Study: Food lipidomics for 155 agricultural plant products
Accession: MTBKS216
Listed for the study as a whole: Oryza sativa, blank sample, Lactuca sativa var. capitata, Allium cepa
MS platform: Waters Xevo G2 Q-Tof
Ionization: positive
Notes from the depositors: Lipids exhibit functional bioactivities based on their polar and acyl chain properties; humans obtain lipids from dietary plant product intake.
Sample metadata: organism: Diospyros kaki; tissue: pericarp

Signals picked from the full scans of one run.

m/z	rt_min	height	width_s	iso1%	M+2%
1057.856	8.92	4.4e2	2	-	-
690.599	8.92	3.5e2	2	-	-
878.805	8.92	8.0e2	3	-	-
817.779	8.92	6.1e2	2	-	-
1073.853	8.92	4.7e2	2	69	-
1060.846	8.92	4.5e2	8	-	-
1029.836	8.92	3.4e2	2	-	-
718.647	8.93	4.9e2	4	72	-
820.666	8.93	4.5e2	1	-	-
803.644	8.93	4.4e2	2	-	-
839.792	8.93	3.7e2	4	-	-
171.149	8.93	3.2e2	5	-	-
816.761	8.93	6.7e2	6	-	-
817.765	8.93	6.0e2	4	-	-
392.286	8.93	5.3e2	5	-	-
1080.894	8.93	4.1e2	3	-	-
881.629	8.93	3.5e2	3	-	-
807.656	8.93	1.0e3	9	-	-
149.934	8.93	9.1e2	4	-	-
779.625	8.93	8.0e2	3	-	-
1059.842	8.93	7.1e2	5	-	-
338.341	8.93	4.4e2	8	-	-
943.859	8.93	4.1e2	7	-	-
691.611	8.93	3.3e2	4	-	-
169.135	8.94	7.8e2	11	-	-
301.224	8.94	3.4e2	3	-	-
1073.868	8.96	4.7e2	5	-	-
675.605	8.96	4.4e2	6	58	-
1058.863	8.96	3.6e2	5	-	-
706.643	8.98	8.2e2	11	51	-
838.784	8.98	6.6e2	10	-	-
952.846	8.98	6.3e2	6	-	-
773.601	8.98	4.3e2	10	-	-
865.811	8.98	3.8e2	13	-	-
243.215	8.98	3.2e2	6	-	-
720.656	9.00	1.0e3	9	43	-
697.581	9.00	6.6e2	9	45	-
781.500	9.00	6.5e2	6	20	-
713.582	9.00	5.2e2	9	-	-
783.486	9.00	4.4e2	9	49	-
1043.825	9.00	3.5e2	12	-	-
688.490	9.00	3.3e2	7	-	-
151.123	9.00	3.2e2	12	-	-
167.035	9.02	4.1e2	6	-	-
864.813	9.02	3.2e2	9	-	-
1005.816	9.04	7.3e2	9	-	-
820.653	9.04	3.8e2	9	-	-
787.629	9.06	7.2e2	9	-	-
774.630	9.06	4.1e2	5	-	-
547.528	9.06	3.7e2	7	-	-
793.624	9.08	5.2e2	6	67	-
114.090	9.08	4.8e2	7	-	-
279.159	9.08	3.8e2	6	-	-
1063.903	9.09	4.9e2	6	-	-
708.653	9.09	4.2e2	5	-	-
158.153	9.09	4.2e2	4	-	-
787.635	9.11	6.2e2	6	-	-
129.102	9.11	5.4e2	6	-	-
114.093	9.11	5.0e2	9	-	-
392.297	9.11	4.1e2	4	-	-
171.146	9.11	4.0e2	3	-	-
714.499	9.11	3.5e2	13	-	-
994.848	9.12	4.7e2	5	-	-
427.373	9.12	4.2e2	4	-	-
772.604	9.12	3.4e2	3	-	-
990.864	9.12	3.3e2	3	-	-
995.864	9.12	3.2e2	7	-	-
1031.819	9.13	5.5e2	6	-	-
789.643	9.13	4.4e2	4	-	-
776.615	9.13	4.5e2	9	68	-
807.668	9.13	4.3e2	7	-	-
773.627	9.13	3.5e2	3	-	-
149.023	9.14	8.6e2	5	-	-
1029.830	9.14	5.5e2	6	-	-
787.660	9.14	4.0e2	5	-	-
111.094	9.14	3.8e2	4	-	-
151.122	9.15	5.9e2	4	-	-
128.107	9.15	5.1e2	3	-	-
929.845	9.15	3.7e2	2	-	-
779.631	9.15	3.3e2	9	-	-
139.121	9.15	5.4e2	2	-	-
1357.243	9.15	3.7e2	9	-	-
1348.277	9.15	3.2e2	2	-	-
1050.834	9.15	1.0e3	2	36	-
139.125	9.15	4.3e2	14	-	-
871.807	9.16	7.3e2	2	-	-
536.442	9.16	3.8e2	4	-	-
749.698	9.16	3.4e2	1	-	-
760.608	9.16	8.2e2	4	-	-
1373.293	9.16	6.7e2	3	73	-
1351.350	9.16	6.2e2	4	-	-
423.397	9.16	3.2e2	2	-	-
149.931	9.17	7.6e2	16	-	-
928.835	9.17	7.4e2	7	-	-
735.598	9.17	7.3e2	4	33	-
830.798	9.17	5.6e2	2	-	-
710.667	9.17	4.5e2	2	-	-
869.800	9.17	3.4e2	4	-	-
981.876	9.17	9.8e2	3	-	-
1033.847	9.17	4.8e2	4	-	-
820.662	9.17	4.6e2	2	-	-
191.181	9.17	4.0e2	2	-	-
217.195	9.18	9.8e2	4	-	-
167.035	9.18	3.8e2	4	-	-
765.641	9.19	9.3e2	7	-	-
1352.388	9.19	5.5e2	5	54	-
680.628	9.19	5.4e2	5	-	-
1068.740	9.19	4.8e2	3	-	-
929.844	9.19	3.5e2	2	-	-
155.112	9.19	3.5e2	5	-	-
410.401	9.19	3.4e2	3	-	-
897.832	9.19	5.9e2	3	-	-
881.827	9.19	5.3e2	2	-	-
1031.845	9.20	6.2e2	4	-	-
995.855	9.20	4.5e2	8	-	-
183.151	9.20	3.2e2	2	-	-
709.668	9.21	1.1e3	2	-	-
896.812	9.21	9.9e2	5	-	-
734.559	9.21	4.1e2	2	-	-
1069.737	9.21	9.0e2	7	57	-
137.107	9.21	4.2e2	2	-	-
1031.827	9.22	6.9e2	2	-	-
708.671	9.22	9.7e2	5	-	-
535.428	9.22	9.1e2	6	-	-
1067.727	9.22	7.7e2	2	-	-
147.928	9.22	7.5e2	3	-	-
994.870	9.22	7.2e2	2	-	-
205.197	9.22	3.9e2	2	-	-
760.592	9.22	3.6e2	2	-	-
786.617	9.22	3.5e2	6	-	-
1046.898	9.23	9.3e2	2	-	-
1045.899	9.23	7.7e2	2	-	-
1007.890	9.23	6.3e2	2	-	-
787.627	9.23	7.0e2	2	-	-
1003.815	9.23	5.2e2	2	-	-
1050.901	9.23	5.0e2	2	-	-
427.378	9.23	4.7e2	2	-	-
693.625	9.23	4.2e2	2	-	-
392.290	9.23	3.9e2	5	-	-
1093.750	9.23	3.2e2	2	-	-
1005.834	9.24	7.7e2	2	-	-
1035.836	9.24	6.1e2	3	-	-
301.216	9.24	5.4e2	2	-	-
693.644	9.24	4.7e2	4	59	-
125.107	9.24	5.5e2	7	-	-
1035.900	9.24	4.9e2	2	-	-
896.788	9.24	3.9e2	2	-	-
949.780	9.24	3.2e2	2	-	-
790.660	9.24	1.0e3	2	-	-
1004.810	9.24	7.6e2	3	-	-
852.800	9.24	7.4e2	6	-	-
1008.917	9.24	4.1e2	2	-	-
1048.935	9.24	3.8e2	2	-	-
895.813	9.25	5.8e2	3	68	-
114.092	9.25	5.1e2	2	-	-
149.026	9.25	7.9e2	4	-	-
128.107	9.25	5.9e2	4	-	-
1074.840	9.25	3.9e2	2	-	-
1034.876	9.26	9.6e2	3	-	-
821.697	9.26	3.4e2	2	-	-
1006.876	9.26	6.6e2	2	-	-
167.031	9.26	5.7e2	1	-	-
155.118	9.26	5.0e2	3	-	-
139.123	9.26	4.4e2	5	-	-
778.617	9.26	3.2e2	6	-	-
692.617	9.27	5.3e2	3	-	-
895.824	9.27	4.1e2	2	-	-
125.110	9.27	3.2e2	2	-	-
1033.869	9.27	1.0e3	5	-	-
787.636	9.27	5.9e2	4	-	-
536.436	9.27	5.7e2	4	-	-
907.841	9.27	4.6e2	2	-	-
790.651	9.27	1.1e3	9	-	-
1019.857	9.27	1.0e3	6	-	-
149.931	9.27	9.4e2	9	-	-
879.840	9.27	7.1e2	3	-	-
188.956	9.27	6.2e2	1	-	-
1036.862	9.27	5.3e2	4	-	-
949.754	9.27	3.9e2	2	-	-
688.482	9.27	3.8e2	4	-	-
896.801	9.27	3.4e2	3	-	-
219.171	9.27	3.2e2	2	-	-
1051.852	9.28	5.0e2	7	-	-
1076.855	9.28	3.8e2	5	-	-
987.818	9.28	3.6e2	2	-	-
171.151	9.29	4.7e2	2	-	-
781.669	9.29	3.9e2	6	-	-
879.819	9.29	9.6e2	4	-	-
979.853	9.29	6.4e2	1	-	-
301.221	9.29	4.2e2	4	-	-
665.624	9.29	3.5e2	3	-	-
693.654	9.29	3.5e2	2	-	-
765.639	9.30	7.0e2	4	-	-
1020.821	9.30	4.9e2	3	-	-
427.370	9.30	4.8e2	4	-	-
1024.835	9.30	4.2e2	3	-	-
995.892	9.30	3.9e2	1	-	-
748.616	9.30	3.9e2	3	-	-
398.381	9.30	3.6e2	3	-	-
1060.888	9.30	3.5e2	3	-	-
1034.872	9.30	7.8e2	5	-	-
668.634	9.30	6.9e2	4	-	-
692.635	9.30	6.0e2	6	-	-
1075.864	9.30	5.6e2	4	-	-
760.606	9.30	5.3e2	4	-	-
775.614	9.30	4.5e2	3	61	-
1036.852	9.30	4.3e2	2	-	-
668.647	9.31	4.3e2	3	-	-
1020.902	9.31	3.9e2	3	-	-
830.781	9.31	3.8e2	3	-	-
796.732	9.31	3.7e2	2	-	-
1004.868	9.31	6.6e2	2	-	-
149.023	9.31	6.2e2	3	-	-
734.595	9.31	5.3e2	2	-	-
880.819	9.31	4.4e2	1	-	-
1033.868	9.31	9.1e2	3	-	-
1059.875	9.31	5.8e2	1	-	-
1062.882	9.31	4.9e2	1	-	-
761.638	9.32	5.9e2	3	-	-
125.104	9.32	4.9e2	3	-	-
779.621	9.32	3.5e2	3	-	-
1004.795	9.32	3.5e2	4	-	-
188.958	9.32	9.4e2	2	-	-
780.636	9.32	5.5e2	2	-	-
301.216	9.32	4.6e2	3	-	-
1063.872	9.32	3.8e2	2	-	-
139.122	9.32	3.7e2	3	-	-
128.110	9.32	3.4e2	2	-	-
183.152	9.33	5.2e2	2	-	-
747.605	9.33	3.3e2	3	-	-
904.822	9.33	1.0e3	7	82	-
1047.854	9.33	7.8e2	1	-	-
149.018	9.33	4.7e2	2	-	-
1035.897	9.33	4.5e2	2	-	-
155.116	9.33	4.3e2	10	-	-
1373.306	9.33	3.6e2	2	-	-
1018.871	9.34	6.2e2	2	-	-
536.425	9.34	4.5e2	3	-	-
806.671	9.34	4.4e2	3	-	-
750.712	9.34	3.8e2	1	-	-
710.672	9.34	3.4e2	2	-	-
217.195	9.34	1.1e3	4	-	-
994.831	9.34	7.1e2	1	-	-
905.851	9.34	6.4e2	3	-	-
880.838	9.34	4.1e2	2	-	-
766.639	9.34	4.1e2	2	-	-
995.855	9.34	3.8e2	2	-	-
1060.860	9.34	3.6e2	2	-	-
392.294	9.35	5.0e2	3	-	-
706.660	9.35	4.5e2	2	-	-
1004.850	9.35	4.2e2	2	-	-
151.122	9.35	5.7e2	2	-	-
856.809	9.35	4.8e2	1	-	-
1019.901	9.35	4.8e2	2	-	-
1359.265	9.35	3.4e2	6	-	-
1019.842	9.35	5.9e2	5	-	-
722.676	9.35	5.6e2	3	51	-
427.376	9.36	5.2e2	11	-	-
1386.285	9.36	5.2e2	4	-	-
906.840	9.36	3.2e2	3	-	-
1035.849	9.36	4.4e2	2	-	-
1061.853	9.36	4.1e2	4	-	-
699.595	9.36	3.9e2	2	-	-
279.155	9.36	3.2e2	4	-	-
149.026	9.37	4.8e2	7	-	-
149.023	9.37	9.5e2	8	-	-
735.664	9.37	6.2e2	2	-	-
125.108	9.37	5.0e2	5	-	-
1385.315	9.37	4.8e2	2	-	-
737.697	9.37	4.5e2	5	-	-
1022.875	9.37	4.2e2	2	-	-
171.148	9.37	3.9e2	4	-	-
820.777	9.37	3.3e2	4	-	-
1076.868	9.38	5.7e2	4	-	-
111.090	9.38	5.4e2	4	-	-
167.033	9.38	4.3e2	9	-	-
1360.288	9.38	3.6e2	3	-	-
722.685	9.38	6.0e2	4	-	-
788.616	9.38	5.8e2	4	-	-
787.620	9.38	5.7e2	1	-	-
128.105	9.38	5.0e2	12	-	-
858.828	9.38	4.7e2	4	-	-
191.183	9.38	4.0e2	3	-	-
279.161	9.38	3.7e2	6	-	-
750.707	9.38	3.6e2	2	-	-
1386.258	9.38	3.3e2	3	-	-
735.681	9.39	7.6e2	6	-	-
1372.304	9.39	6.9e2	2	-	-
804.774	9.39	4.3e2	4	-	-
692.639	9.39	3.3e2	5	-	-
819.778	9.39	9.7e2	6	-	-
149.927	9.39	9.1e2	3	-	-
910.815	9.39	8.5e2	4	49	-
1047.841	9.39	5.3e2	3	-	-
783.513	9.39	3.7e2	4	-	-
188.956	9.41	7.4e2	5	-	-
545.507	9.41	5.8e2	5	-	-
399.382	9.41	5.0e2	4	-	-
723.688	9.41	4.8e2	3	-	-
399.347	9.41	4.1e2	4	-	-
1023.831	9.41	3.5e2	8	-	-
1076.906	9.41	3.3e2	3	-	-
1048.845	9.42	7.8e2	5	-	-
1006.843	9.43	5.1e2	5	-	-
1377.208	9.43	3.4e2	4	-	-
977.796	9.44	1.1e3	2	-	-
912.828	9.44	8.0e2	2	-	-
171.148	9.44	5.3e2	2	-	-
930.852	9.44	4.1e2	4	-	-
207.161	9.44	3.7e2	5	-	-
409.372	9.45	8.6e2	6	-	-
830.793	9.45	7.5e2	5	-	-
392.288	9.45	4.7e2	5	-	-
1048.862	9.45	4.2e2	3	-	-
1031.837	9.46	4.7e2	7	-	-
866.809	9.46	4.1e2	4	-	-
1031.854	9.47	4.1e2	9	-	-
1062.872	9.47	3.8e2	9	-	-
1003.821	9.47	3.2e2	9	-	-
188.953	9.48	5.5e2	4	-	-
779.635	9.49	3.7e2	9	-	-
977.797	9.49	3.4e2	4	-	-
536.421	9.50	7.2e2	13	-	-
777.620	9.50	4.4e2	6	-	-
1052.858	9.50	3.8e2	3	-	-
994.853	9.51	5.7e2	4	-	-
766.653	9.51	4.6e2	4	-	-
1032.846	9.52	5.0e2	4	-	-
787.643	9.52	4.8e2	3	-	-
1005.813	9.52	4.3e2	4	-	-
807.634	9.53	6.3e2	7	-	-
301.214	9.53	5.0e2	3	-	-
183.148	9.54	5.4e2	7	-	-
534.419	9.54	4.1e2	7	-	-
1077.887	9.55	4.1e2	3	-	-
1544.316	9.55	3.6e2	6	-	-
409.384	9.56	1.0e3	10	33	-
808.624	9.56	7.9e2	2	-	-
536.449	9.56	4.6e2	10	-	-
125.104	9.56	4.5e2	11	-	-
534.406	9.56	4.3e2	4	-	-
1022.831	9.56	4.2e2	5	-	-
787.615	9.56	3.8e2	8	-	-
533.418	9.57	6.8e2	10	-	-
155.118	9.58	4.0e2	3	-	-
779.618	9.59	3.6e2	6	-	-
392.288	9.59	3.2e2	6	-	-
190.957	9.60	7.2e2	10	-	-
807.622	9.60	5.7e2	4	-	-
787.633	9.60	4.1e2	8	-	-
777.639	9.60	3.8e2	3	-	-
1015.815	9.60	3.2e2	3	-	-
111.091	9.61	5.8e2	7	-	-
151.122	9.61	4.1e2	6	-	-
171.147	9.61	3.6e2	5	-	-
957.871	9.61	3.2e2	6	-	-
450.361	9.62	3.7e2	3	-	-
169.133	9.63	9.1e2	7	-	-
791.673	9.63	7.3e2	5	-	-
1032.853	9.63	5.6e2	3	-	-
1048.836	9.63	5.1e2	4	-	-
956.895	9.63	3.2e2	4	-	-
956.871	9.64	5.3e2	7	-	-
167.035	9.64	4.6e2	7	-	-
139.122	9.64	4.5e2	6	-	-
856.811	9.65	1.1e3	5	-	-
635.579	9.66	9.1e2	2	-	-
1007.924	9.66	4.6e2	3	-	-
128.104	9.66	4.4e2	6	-	-
777.626	9.67	6.3e2	2	61	-
1015.807	9.67	6.0e2	4	-	-
857.797	9.67	3.7e2	3	-	-
1077.886	9.67	3.6e2	6	-	-
183.152	9.67	3.4e2	2	-	-
1005.830	9.67	5.4e2	4	-	-
635.552	9.67	4.1e2	2	-	-
171.139	9.67	4.1e2	5	-	-
1047.944	9.67	3.4e2	4	-	-
171.135	9.68	4.4e2	2	-	-
1021.823	9.68	7.7e2	2	-	-
1032.915	9.68	5.5e2	5	-	-
857.817	9.69	7.2e2	4	-	-
1004.807	9.69	6.6e2	2	-	-
427.378	9.69	4.3e2	4	-	-
338.337	9.69	3.7e2	6	-	-
1075.883	9.69	7.9e2	2	-	-
1048.870	9.69	4.9e2	3	-	-
787.655	9.69	3.3e2	5	-	-
535.425	9.70	7.8e2	2	-	-
534.402	9.70	3.3e2	3	-	-
636.574	9.70	7.2e2	3	-	-
1022.887	9.70	6.3e2	4	-	-
151.122	9.70	4.2e2	3	-	-
880.819	9.71	5.9e2	3	-	-
979.809	9.71	5.3e2	1	-	-
207.156	9.71	3.8e2	2	-	-
1033.927	9.71	3.5e2	3	-	-
1050.823	9.72	7.6e2	2	-	-
536.428	9.72	6.7e2	2	-	-
391.324	9.72	3.6e2	2	-	-
